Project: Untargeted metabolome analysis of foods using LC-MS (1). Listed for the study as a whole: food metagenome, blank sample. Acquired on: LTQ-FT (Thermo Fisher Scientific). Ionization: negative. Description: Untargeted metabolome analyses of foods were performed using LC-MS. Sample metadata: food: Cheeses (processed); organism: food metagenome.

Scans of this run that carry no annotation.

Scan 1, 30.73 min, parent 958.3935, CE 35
strong (>30%): 713.338 860.406
medium (5-30%): 644.364 662.482 669.508 687.458 701.418 731.479

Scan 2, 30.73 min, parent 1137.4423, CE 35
strong (>30%): 1039.520
medium (5-30%): 752.518 863.497 881.485 1021.499 1022.454 1095.424 1119.355
weak (<5%): 734.423 796.502 839.508 890.502 1120.430

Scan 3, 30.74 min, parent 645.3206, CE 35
strong (>30%): 602.478 603.431
medium (5-30%): 601.583
weak (<5%): 616.424 628.403 629.396

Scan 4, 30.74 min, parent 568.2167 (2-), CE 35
strong (>30%): 519.499 1039.561 1057.525 1058.501
medium (5-30%): 559.416 752.490 1040.494 1041.621 1059.650
weak (<5%): 547.230 553.521 881.533 882.479 1022.381

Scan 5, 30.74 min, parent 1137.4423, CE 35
strong (>30%): 1039.505 1040.590
medium (5-30%): 752.455 753.438 881.500 882.595 1021.479 1022.439 1095.432 1119.417 1120.450
weak (<5%): 734.412 796.468 863.459 890.484 1023.577

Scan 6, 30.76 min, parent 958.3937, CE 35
strong (>30%): 713.372 860.441
medium (5-30%): 662.424 669.385 687.551 701.499 731.408
weak (<5%): 644.522 830.357 842.359

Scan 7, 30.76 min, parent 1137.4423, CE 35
strong (>30%): 1039.479
medium (5-30%): 752.436 863.432 881.509 1021.454 1022.535 1095.464 1119.441
weak (<5%): 796.549 890.417 1120.418

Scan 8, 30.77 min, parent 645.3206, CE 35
strong (>30%): 602.429 603.398
medium (5-30%): 601.587
weak (<5%): 572.471 628.338

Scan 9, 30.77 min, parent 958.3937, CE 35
strong (>30%): 713.414 860.401 861.400
medium (5-30%): 662.461 669.487 687.559 701.509 714.428 731.438 732.488
weak (<5%): 644.507 670.538 830.461

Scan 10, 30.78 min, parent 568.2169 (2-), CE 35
strong (>30%): 519.456 1039.499 1057.551 1058.546
medium (5-30%): 547.371 553.470 559.532 752.495 753.431 1040.460 1041.456 1059.478
weak (<5%): 881.647

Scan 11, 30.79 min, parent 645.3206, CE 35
strong (>30%): 602.478 603.424
medium (5-30%): 601.706
weak (<5%): 616.309 628.425

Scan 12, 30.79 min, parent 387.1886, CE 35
strong (>30%): 369.230
medium (5-30%): 238.085 256.139
weak (<5%): 241.215
